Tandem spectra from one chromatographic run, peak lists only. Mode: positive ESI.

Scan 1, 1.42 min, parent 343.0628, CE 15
109.054 = 48%
112.992 = 74%
122.058 = 44%
124.994 = 45%
136.039 = 85%
149.019 = 53%
152.003 = 58%
167.029 = 100%
175.943 = 78%
181.103 = 45%
187.832 = 44%
240.960 = 69%
251.017 = 42%
271.170 = 41%

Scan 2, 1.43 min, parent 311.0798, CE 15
108.044 = 71%
125.062 = 34%
136.039 = 38%
136.932 = 37%
154.059 = 51%
155.070 = 36%
156.074 = 84%
156.079 = 100%
175.119 = 39%
200.115 = 63%
208.990 = 31%
219.031 = 32%
245.104 = 30%
311.084 = 72%

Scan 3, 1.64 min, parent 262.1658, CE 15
99.998 = 6%
101.978 = 10%
117.070 = 5%
129.078 = 7%
144.101 = 29%
144.105 = 15%
145.050 = 11%
152.000 = 6%
158.971 = 6%
162.066 = 11%
167.142 = 7%
185.079 = 6%
204.122 = 8%
262.164 = 100%

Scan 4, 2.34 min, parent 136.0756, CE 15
105.033 = 100%

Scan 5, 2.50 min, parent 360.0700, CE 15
107.129 = 39%
130.067 = 33%
144.044 = 100%
167.061 = 41%
180.103 = 64%
185.072 = 88%
200.007 = 33%
203.245 = 42%
213.107 = 48%
232.766 = 34%
235.135 = 43%
276.090 = 83%
349.303 = 37%
353.362 = 35%

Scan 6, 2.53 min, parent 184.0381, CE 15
106.066 = 100%
107.048 = 33%
115.059 = 34%
117.074 = 31%
126.094 = 33%
129.070 = 86%
130.063 = 35%
133.073 = 44%
140.053 = 94%
146.064 = 29%
171.079 = 51%
174.094 = 33%
181.078 = 33%
184.038 = 34%

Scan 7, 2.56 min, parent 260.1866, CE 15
103.053 = 61%
135.079 = 37%
144.101 = 41%
158.061 = 52%
170.043 = 78%
176.972 = 41%
177.968 = 43%
201.110 = 37%
209.015 = 76%
217.034 = 32%
221.856 = 45%
224.169 = 42%
230.116 = 35%
260.190 = 100%

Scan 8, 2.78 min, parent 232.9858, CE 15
101.903 = 71%
106.031 = 60%
123.047 = 52%
128.064 = 84%
132.904 = 77%
134.893 = 69%
153.027 = 100%
156.008 = 60%
163.009 = 68%
184.200 = 60%
193.788 = 68%
194.026 = 77%
194.103 = 66%
214.070 = 49%

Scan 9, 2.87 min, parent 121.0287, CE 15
105.071 = 100%

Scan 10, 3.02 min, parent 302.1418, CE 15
119.085 = 59%
120.080 = 88%
121.077 = 59%
124.008 = 71%
128.050 = 63%
129.069 = 59%
130.068 = 62%
148.990 = 100%
157.066 = 98%
159.010 = 85%
161.098 = 65%
179.104 = 62%
181.054 = 61%
243.068 = 64%

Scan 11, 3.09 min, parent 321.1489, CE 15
125.892 = 56%
144.036 = 49%
147.118 = 44%
155.987 = 53%
158.060 = 100%
168.029 = 40%
189.091 = 53%
218.207 = 45%
219.119 = 49%
221.029 = 41%
222.072 = 66%
226.110 = 41%
231.122 = 74%
256.112 = 47%

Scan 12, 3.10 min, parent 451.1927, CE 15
160.039 = 57%
169.049 = 96%
173.999 = 44%
215.068 = 41%
231.076 = 43%
239.057 = 57%
266.055 = 41%
274.140 = 52%
275.164 = 100%
279.190 = 46%
301.795 = 44%
305.173 = 42%
377.128 = 54%
422.994 = 42%

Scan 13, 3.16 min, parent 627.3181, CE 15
134.096 = 49%
178.997 = 49%
229.069 = 100%
237.046 = 47%
252.030 = 46%
281.147 = 60%
305.063 = 53%
324.103 = 68%
352.959 = 49%
365.115 = 68%
454.122 = 49%
455.147 = 61%
482.127 = 47%
567.199 = 47%

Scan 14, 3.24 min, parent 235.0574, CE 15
105.067 = 35%
120.079 = 77%
125.021 = 35%
125.060 = 48%
132.904 = 100%
133.077 = 47%
134.095 = 42%
144.088 = 58%
149.042 = 38%
150.914 = 47%
153.019 = 42%
164.053 = 38%
167.916 = 75%
175.064 = 48%

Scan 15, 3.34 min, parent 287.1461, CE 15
124.008 = 20%
133.979 = 30%
144.057 = 23%
144.103 = 24%
157.102 = 31%
163.078 = 43%
168.983 = 21%
170.879 = 20%
171.045 = 20%
171.115 = 22%
173.046 = 29%
201.102 = 26%
247.108 = 25%
287.148 = 100%

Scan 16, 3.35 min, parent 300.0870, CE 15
124.932 = 57%
133.989 = 96%
136.082 = 61%
146.064 = 59%
164.092 = 63%
170.045 = 61%
175.908 = 80%
189.021 = 100%
191.084 = 87%
203.066 = 65%
209.965 = 76%
243.079 = 71%
243.084 = 92%
263.053 = 70%

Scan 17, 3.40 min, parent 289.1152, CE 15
105.073 = 74%
129.164 = 67%
143.081 = 63%
150.821 = 100%
158.973 = 91%
166.931 = 67%
171.056 = 68%
171.119 = 91%
188.999 = 75%
201.097 = 96%
201.102 = 85%
203.071 = 77%
243.108 = 75%
260.982 = 61%

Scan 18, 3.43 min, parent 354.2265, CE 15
124.095 = 82%
134.014 = 71%
141.060 = 87%
145.065 = 82%
161.001 = 79%
177.891 = 82%
202.040 = 79%
212.935 = 74%
218.004 = 79%
237.939 = 84%
275.100 = 100%
305.317 = 89%
317.220 = 76%
336.124 = 84%

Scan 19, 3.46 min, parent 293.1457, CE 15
107.965 = 39%
131.051 = 35%
133.983 = 49%
136.969 = 26%
137.977 = 27%
145.036 = 30%
161.977 = 100%
162.984 = 27%
163.993 = 72%
164.995 = 32%
171.068 = 26%
179.987 = 48%
206.001 = 55%
293.147 = 83%

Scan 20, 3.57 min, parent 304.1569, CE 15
124.077 = 69%
130.064 = 94%
131.086 = 60%
141.073 = 62%
145.104 = 55%
153.074 = 77%
162.125 = 58%
164.115 = 88%
180.099 = 62%
180.103 = 100%
185.027 = 60%
190.056 = 54%
222.013 = 81%
262.315 = 53%

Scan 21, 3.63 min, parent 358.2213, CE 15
121.064 = 47%
141.970 = 49%
147.112 = 68%
147.996 = 47%
161.026 = 65%
164.145 = 93%
166.031 = 100%
177.967 = 49%
189.058 = 60%
224.007 = 54%
227.007 = 58%
231.072 = 72%
252.872 = 60%
301.997 = 51%

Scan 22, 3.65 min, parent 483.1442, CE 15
289.103 = 6%
307.115 = 100%
308.117 = 17%

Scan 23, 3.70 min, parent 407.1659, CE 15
103.926 = 61%
147.963 = 51%
155.053 = 51%
179.069 = 54%
191.120 = 66%
201.116 = 54%
226.078 = 66%
229.163 = 86%
232.099 = 99%
233.112 = 100%
242.007 = 59%
252.024 = 53%
262.083 = 80%
306.966 = 53%

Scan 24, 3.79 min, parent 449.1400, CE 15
153.017 = 4%
199.024 = 5%
200.039 = 8%
273.110 = 100%
274.112 = 20%
449.140 = 87%

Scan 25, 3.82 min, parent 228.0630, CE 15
103.055 = 85%
107.060 = 59%
107.147 = 51%
117.069 = 69%
127.866 = 49%
147.982 = 49%
148.992 = 100%
153.070 = 90%
160.884 = 51%
173.073 = 87%
175.995 = 59%
184.995 = 74%
187.008 = 82%
211.114 = 64%

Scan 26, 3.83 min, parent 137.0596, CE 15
121.714 = 100%

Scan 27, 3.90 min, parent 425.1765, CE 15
153.053 = 79%
169.897 = 63%
175.111 = 44%
189.089 = 100%
197.028 = 51%
197.088 = 53%
207.104 = 76%
230.979 = 40%
295.258 = 63%
298.068 = 44%
314.815 = 59%
345.023 = 59%
368.083 = 57%
407.124 = 39%

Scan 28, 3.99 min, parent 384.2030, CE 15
117.083 = 45%
152.969 = 45%
163.107 = 41%
198.115 = 48%
205.837 = 100%
246.882 = 40%
280.861 = 61%
285.921 = 82%
314.197 = 49%
323.825 = 49%
335.206 = 48%
341.101 = 48%
363.981 = 57%
384.203 = 81%

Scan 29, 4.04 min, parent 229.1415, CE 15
114.960 = 67%
115.967 = 44%
126.947 = 44%
130.067 = 64%
133.983 = 40%
140.068 = 87%
147.054 = 51%
150.913 = 47%
157.102 = 44%
159.996 = 56%
172.956 = 100%
174.124 = 69%
205.024 = 53%
229.143 = 42%

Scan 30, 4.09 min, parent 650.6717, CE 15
212.975 = 43%
231.042 = 45%
239.113 = 67%
280.721 = 52%
335.375 = 49%
461.381 = 45%
465.203 = 40%
478.117 = 40%
523.968 = 45%
535.725 = 100%
550.284 = 51%
566.956 = 97%
582.298 = 45%
627.323 = 93%

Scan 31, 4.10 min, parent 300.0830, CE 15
125.998 = 51%
126.878 = 55%
128.065 = 60%
133.979 = 62%
136.112 = 60%
142.991 = 89%
145.080 = 100%
151.075 = 64%
153.020 = 76%
170.003 = 53%
199.011 = 74%
250.077 = 58%
256.111 = 70%
284.308 = 60%

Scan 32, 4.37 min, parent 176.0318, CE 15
103.032 = 13%
130.036 = 100%
131.040 = 9%

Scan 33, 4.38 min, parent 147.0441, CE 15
117.033 = 59%
117.043 = 49%
121.049 = 100%
130.033 = 62%
130.038 = 65%

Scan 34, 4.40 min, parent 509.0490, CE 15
333.057 = 100%
334.065 = 13%
335.060 = 10%
509.046 = 11%

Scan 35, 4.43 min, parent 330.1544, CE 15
111.020 = 57%
144.985 = 30%
145.072 = 32%
169.994 = 37%
170.119 = 100%
185.058 = 61%
200.979 = 39%
200.984 = 85%
205.010 = 31%
210.908 = 35%
217.792 = 55%
231.799 = 35%
239.955 = 30%
291.979 = 38%

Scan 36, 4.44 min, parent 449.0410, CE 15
133.074 = 45%
197.037 = 35%
203.025 = 38%
231.027 = 60%
259.104 = 54%
259.969 = 76%
273.049 = 87%
275.057 = 71%
299.115 = 47%
325.727 = 53%
346.701 = 36%
367.089 = 40%
370.693 = 47%
410.006 = 100%

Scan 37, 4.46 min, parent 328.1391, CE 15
107.062 = 34%
121.076 = 22%
123.091 = 24%
125.068 = 21%
138.960 = 26%
159.082 = 21%
164.989 = 19%
167.068 = 19%
209.827 = 52%
227.833 = 31%
245.837 = 17%
257.125 = 18%
324.986 = 18%
328.142 = 100%

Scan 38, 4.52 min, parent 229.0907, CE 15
109.006 = 54%
109.041 = 75%
140.000 = 75%
142.048 = 63%
147.048 = 48%
148.889 = 37%
152.030 = 42%
155.054 = 37%
159.049 = 100%
164.036 = 48%
168.061 = 96%
170.044 = 48%
184.090 = 63%
229.093 = 42%

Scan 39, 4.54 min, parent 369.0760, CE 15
193.080 = 59%
194.083 = 3%
198.979 = 10%
216.987 = 4%
369.076 = 100%

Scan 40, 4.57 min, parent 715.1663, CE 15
193.080 = 14%
369.076 = 100%
370.079 = 21%

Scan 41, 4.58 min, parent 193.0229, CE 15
105.051 = 68%
107.027 = 73%
107.036 = 64%
110.953 = 34%
114.985 = 54%
121.003 = 75%
134.030 = 73%
135.016 = 45%
144.064 = 34%
144.950 = 100%
152.029 = 48%
162.023 = 50%

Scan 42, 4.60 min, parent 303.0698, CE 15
105.048 = 66%
108.060 = 37%
119.061 = 47%
138.063 = 39%
147.087 = 100%
149.057 = 34%
154.042 = 41%
157.066 = 45%
157.071 = 50%
175.077 = 51%
209.831 = 49%
229.078 = 42%
229.088 = 84%
258.054 = 54%

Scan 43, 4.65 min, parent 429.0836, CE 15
103.865 = 12%
118.925 = 12%
137.036 = 18%
157.989 = 12%
179.032 = 12%
187.080 = 23%
192.067 = 12%
210.107 = 13%
253.089 = 36%
253.096 = 100%
286.965 = 16%
286.994 = 14%
305.028 = 13%
429.085 = 14%

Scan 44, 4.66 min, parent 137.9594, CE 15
114.019 = 100%

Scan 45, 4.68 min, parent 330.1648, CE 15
123.096 = 16%
133.075 = 21%
141.099 = 16%
141.103 = 39%
142.104 = 11%
144.075 = 29%
147.147 = 6%
151.083 = 17%
151.807 = 10%
223.742 = 8%
229.831 = 7%
253.093 = 18%
253.099 = 16%
330.164 = 100%

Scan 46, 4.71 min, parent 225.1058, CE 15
108.038 = 27%
117.913 = 42%
132.878 = 37%
143.927 = 59%
144.028 = 52%
149.066 = 33%
171.017 = 42%
177.057 = 100%
185.960 = 36%
190.897 = 49%
192.874 = 70%
195.065 = 29%
225.102 = 37%
225.109 = 40%

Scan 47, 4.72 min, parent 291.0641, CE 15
103.034 = 56%
117.048 = 50%
134.868 = 50%
149.015 = 100%
166.036 = 42%
182.117 = 48%
188.046 = 65%
188.989 = 76%
189.038 = 85%
198.989 = 50%
204.091 = 93%
262.867 = 54%
274.160 = 43%
289.063 = 43%

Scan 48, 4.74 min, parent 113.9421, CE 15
101.182 = 76%
102.729 = 100%
108.323 = 83%
111.521 = 48%

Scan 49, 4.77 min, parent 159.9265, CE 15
144.074 = 100%

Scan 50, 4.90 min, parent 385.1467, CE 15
105.074 = 59%
136.927 = 57%
165.126 = 100%
168.033 = 54%
192.071 = 100%
211.127 = 80%
216.000 = 98%
251.101 = 54%
265.989 = 78%
283.844 = 61%
291.139 = 98%
303.065 = 65%
345.119 = 80%
385.145 = 74%

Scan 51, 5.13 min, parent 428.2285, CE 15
122.984 = 20%
170.910 = 21%
176.033 = 25%
182.107 = 27%
195.117 = 27%
213.064 = 20%
218.001 = 25%
242.080 = 23%
253.140 = 100%
274.123 = 19%
327.079 = 21%
341.072 = 21%
349.024 = 25%
370.997 = 23%

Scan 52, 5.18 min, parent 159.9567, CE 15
106.063 = 32%
116.054 = 26%
157.665 = 100%

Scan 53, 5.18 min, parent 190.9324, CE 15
113.952 = 89%
115.969 = 70%
130.067 = 68%
130.969 = 54%
149.132 = 54%
150.066 = 93%
152.062 = 100%

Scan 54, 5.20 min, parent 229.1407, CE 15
129.964 = 49%
132.904 = 41%
149.905 = 100%
151.006 = 40%
151.902 = 31%
157.798 = 36%
183.119 = 41%
187.792 = 47%
187.998 = 36%
196.025 = 37%
210.026 = 40%
210.264 = 31%
219.229 = 54%
229.142 = 90%

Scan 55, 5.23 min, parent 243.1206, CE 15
103.958 = 71%
105.070 = 57%
107.048 = 76%
134.972 = 62%
144.104 = 60%
144.870 = 67%
151.077 = 60%
152.923 = 100%
155.085 = 57%
169.086 = 76%
189.944 = 98%
206.824 = 69%
226.075 = 62%
228.071 = 57%

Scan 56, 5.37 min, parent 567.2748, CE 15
391.244 = 100%
392.247 = 25%
567.274 = 17%

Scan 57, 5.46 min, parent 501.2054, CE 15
135.970 = 36%
170.062 = 100%
189.092 = 40%
193.056 = 40%
213.854 = 42%
234.990 = 38%
320.053 = 41%
325.002 = 38%
329.065 = 38%
348.113 = 44%
377.811 = 42%
443.116 = 38%
464.968 = 59%
483.256 = 37%

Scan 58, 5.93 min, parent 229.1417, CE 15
108.036 = 90%
114.934 = 66%
127.027 = 69%
131.057 = 79%
131.899 = 88%
132.874 = 81%
144.028 = 69%
151.045 = 90%
159.087 = 100%
162.972 = 62%
198.042 = 88%
214.018 = 60%
214.056 = 56%
218.783 = 62%

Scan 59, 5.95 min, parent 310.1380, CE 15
105.049 = 25%
111.024 = 11%
121.076 = 58%
122.081 = 10%
125.033 = 19%
144.070 = 18%
149.066 = 43%
150.069 = 12%
156.045 = 24%
167.072 = 100%
168.075 = 15%
209.832 = 17%
251.075 = 17%
310.140 = 64%

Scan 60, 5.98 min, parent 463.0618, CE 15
183.079 = 5%
223.099 = 4%
287.066 = 100%
288.065 = 7%
288.072 = 12%
307.084 = 4%
328.815 = 4%
445.058 = 5%
463.061 = 10%

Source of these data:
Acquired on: Waters SYNAPT G2-S
